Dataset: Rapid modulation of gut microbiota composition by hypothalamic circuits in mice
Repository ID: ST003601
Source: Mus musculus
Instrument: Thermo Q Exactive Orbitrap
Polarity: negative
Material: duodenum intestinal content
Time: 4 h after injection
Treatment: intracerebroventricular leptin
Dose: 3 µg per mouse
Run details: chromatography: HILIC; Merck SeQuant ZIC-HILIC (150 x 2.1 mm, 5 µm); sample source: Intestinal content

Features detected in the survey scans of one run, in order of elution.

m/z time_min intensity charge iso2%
183.042 31.53 2.5e4 - -
175.062 31.53 2.4e4 - -
127.005 31.53 2.2e4 - -
160.016 31.53 1.9e4 - -
132.990 31.53 1.6e4 - -
140.987 31.59 9.9e4 - -
205.037 31.59 3.3e4 - -
99.927 31.59 3.3e4 - -
132.068 31.59 2.4e4 - -
139.931 31.59 2.2e4 - -
172.959 31.59 1.8e4 - -
183.005 31.64 1.6e5 - -
91.010 31.64 9.3e4 - -
112.983 31.64 5.6e4 - -
222.896 31.64 3.3e4 - -
229.937 31.64 2.7e4 - -
91.001 31.70 5.8e5 - -
201.125 31.70 2.3e4 - -
177.031 31.70 1.9e4 - -
199.038 31.75 2.6e4 - -
81.979 31.75 2.1e4 - -
142.983 31.75 2.0e4 - -
325.239 31.75 1.9e4 - -
165.057 31.75 1.9e4 - -
90.990 31.80 3.7e4 - -
180.925 31.80 2.6e4 - -
304.236 31.80 2.5e4 - -
180.901 31.80 2.3e4 - -
83.026 31.86 4.5e5 - -
90.981 31.86 1.7e5 - -
183.001 31.86 1.2e5 - -
91.029 31.86 9.8e4 - -
119.950 31.86 4.4e4 - -
164.011 31.86 3.1e4 - -
224.042 31.86 2.4e4 - -
137.968 31.86 2.2e4 - -
148.017 31.86 2.0e4 - -
132.993 31.91 7.2e5 - -
140.011 31.91 7.2e4 - -
146.961 31.91 5.0e4 - -
